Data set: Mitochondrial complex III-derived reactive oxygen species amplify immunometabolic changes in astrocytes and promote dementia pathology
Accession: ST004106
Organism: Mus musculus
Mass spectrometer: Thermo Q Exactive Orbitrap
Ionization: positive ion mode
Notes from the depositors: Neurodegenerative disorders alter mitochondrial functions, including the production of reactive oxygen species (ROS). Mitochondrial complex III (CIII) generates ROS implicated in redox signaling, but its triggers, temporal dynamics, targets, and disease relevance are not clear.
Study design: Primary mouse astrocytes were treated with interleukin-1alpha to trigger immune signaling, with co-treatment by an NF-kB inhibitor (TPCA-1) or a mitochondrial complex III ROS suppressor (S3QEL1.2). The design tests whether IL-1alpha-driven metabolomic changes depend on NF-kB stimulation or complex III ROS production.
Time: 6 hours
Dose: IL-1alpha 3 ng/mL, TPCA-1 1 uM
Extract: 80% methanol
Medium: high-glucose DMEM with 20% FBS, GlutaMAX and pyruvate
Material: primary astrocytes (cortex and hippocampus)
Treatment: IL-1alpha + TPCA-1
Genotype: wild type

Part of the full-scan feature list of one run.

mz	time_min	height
328.320	1.88	5.5e4
267.122	1.90	3.7e5
818.636	1.90	1.2e5
78.173	1.90	1.2e5
842.585	1.90	1.1e5
326.305	1.90	8.9e4
404.219	1.90	6.6e4
763.532	1.90	6.6e4
702.506	1.90	5.4e4
285.133	1.92	2.8e5
675.542	1.92	2.5e5
689.558	1.92	2.2e5
442.337	1.92	9.8e4
430.279	1.92	8.6e4
566.302	1.92	8.2e4
413.252	1.92	7.9e4
772.523	1.92	6.1e4
78.172	1.92	4.8e4
228.232	1.92	4.7e4
78.285	1.92	4.1e4
746.512	1.92	3.4e4
356.261	1.94	1.2e5
445.245	1.94	1.2e5
243.182	1.94	9.3e4
213.148	1.94	9.0e4
258.242	1.94	6.1e4
650.438	1.94	5.9e4
811.529	1.94	5.2e4
185.291	1.94	4.3e4
384.295	1.96	2.1e5
814.685	1.96	1.6e5
759.634	1.96	1.3e5
230.175	1.96	1.1e5
485.358	1.96	1.1e5
358.222	1.96	1.1e5
172.169	1.96	9.8e4
725.556	1.96	9.2e4
868.650	1.96	8.2e4
195.138	1.96	7.3e4
123.080	1.96	7.0e4
269.099	1.96	6.7e4
787.663	1.96	5.5e4
367.268	1.96	5.4e4
860.539	1.96	4.7e4
309.159	1.98	1.3e5
323.185	1.98	1.1e5
419.239	1.98	8.7e4
812.671	1.98	6.4e4
429.248	1.98	5.7e4
228.195	1.98	5.4e4
299.258	1.98	4.2e4
330.245	2.00	2.6e5
326.253	2.00	1.8e5
199.180	2.00	1.2e5
440.281	2.00	7.3e4
466.175	2.00	6.6e4
536.407	2.00	6.2e4
423.274	2.00	4.7e4
309.226	2.02	3.0e5
288.253	2.02	1.7e5
550.386	2.02	1.1e5
297.084	2.02	7.0e4
798.537	2.02	5.6e4
371.290	2.02	5.6e4
244.190	2.02	4.6e4
167.107	2.02	3.1e4
291.180	2.04	2.2e5
530.287	2.04	1.2e5
379.248	2.04	1.0e5
308.206	2.04	8.6e4
349.233	2.04	5.7e4
558.318	2.04	5.7e4
454.388	2.04	5.2e4
197.153	2.04	4.9e4
211.133	2.04	4.5e4
508.303	2.04	4.5e4
556.302	2.04	3.9e4
452.373	2.04	3.6e4
207.159	2.06	9.7e4
218.154	2.06	8.2e4
401.262	2.06	7.1e4
450.358	2.06	6.6e4
143.118	2.06	5.6e4
272.221	2.06	5.4e4
193.002	2.06	5.1e4
244.227	2.06	4.4e4
181.162	2.06	4.1e4
246.169	2.06	3.6e4
448.341	2.08	3.2e5
508.376	2.08	3.0e5
652.410	2.08	2.4e5
572.370	2.08	1.6e5
696.436	2.08	1.0e5
330.263	2.08	1.0e5
295.226	2.08	6.8e4
414.357	2.08	6.7e4
554.287	2.08	6.2e4
538.386	2.08	5.1e4
740.463	2.08	4.9e4
648.379	2.08	4.8e4
273.168	2.08	3.9e4
608.384	2.10	4.0e5
251.185	2.10	3.9e5
428.374	2.10	2.7e5
570.355	2.10	1.8e5
552.402	2.10	5.1e4
83.058	2.10	4.7e4
313.162	2.10	4.0e4
359.163	2.10	3.7e4
133.063	2.10	2.9e4
546.354	2.12	3.7e5
357.235	2.12	7.8e4
285.094	2.12	6.4e4
313.237	2.12	6.4e4
318.299	2.12	5.7e4
604.353	2.12	4.5e4
501.335	2.12	3.5e4
140.034	2.12	3.5e4
506.360	2.14	2.2e5
494.360	2.14	1.7e5
424.341	2.14	1.6e5
568.339	2.14	1.4e5
230.211	2.14	1.2e5
302.232	2.14	8.4e4
530.323	2.14	7.7e4
573.374	2.14	6.3e4
548.371	2.14	5.2e4
560.328	2.14	5.1e4
259.190	2.14	3.3e4
434.339	2.16	1.6e5
288.289	2.16	1.4e5
449.346	2.16	9.8e4
446.326	2.16	8.2e4
216.195	2.16	8.2e4
297.242	2.16	7.7e4
528.309	2.16	7.0e4
285.205	2.16	5.2e4
566.321	2.16	5.1e4
127.112	2.16	4.7e4
315.252	2.16	4.3e4
172.133	2.16	3.6e4
536.370	2.16	3.2e4
332.330	2.18	3.7e5
170.129	2.18	9.7e4
511.358	2.18	7.0e4
436.253	2.18	6.9e4
204.138	2.18	4.8e4
267.195	2.18	4.5e4
237.169	2.18	4.4e4
111.092	2.20	6.7e4
84.057	2.20	6.1e4
275.277	2.20	5.8e4
290.268	2.20	5.8e4
422.326	2.20	5.5e4
311.185	2.20	4.8e4
234.148	2.20	3.8e4
279.231	2.20	3.7e4
237.874	2.20	3.4e4
412.341	2.22	8.0e4
436.355	2.22	6.2e4
435.342	2.22	4.4e4
536.165	2.22	4.0e4
477.280	2.22	3.4e4
260.222	2.22	3.0e4
510.355	2.24	2.5e5
230.247	2.24	1.4e5
396.310	2.24	1.3e5
386.326	2.24	8.3e4
516.304	2.24	7.4e4
467.332	2.24	6.8e4
210.170	2.24	6.7e4
90.091	2.24	5.8e4
340.320	2.24	5.5e4
342.336	2.24	4.2e4
518.321	2.26	3.7e5
193.143	2.26	2.8e5
480.308	2.26	1.6e5
508.339	2.26	1.4e5
526.292	2.26	1.4e5
203.139	2.26	9.2e4
462.303	2.26	4.2e4
529.311	2.26	3.2e4
749.586	2.26	3.1e4
170.117	2.26	2.9e4
342.227	2.26	2.9e4
274.273	2.28	3.3e5
272.258	2.28	3.0e5
482.324	2.28	2.5e5
369.078	2.28	1.3e5
301.293	2.28	8.9e4
218.128	2.28	8.8e4
384.310	2.28	4.6e4
223.154	2.28	4.1e4
190.107	2.28	3.5e4
371.325	2.28	3.1e4
466.329	2.30	2.4e5
394.295	2.30	2.0e5
534.295	2.30	6.6e4
368.352	2.30	4.2e4
496.377	2.30	4.0e4
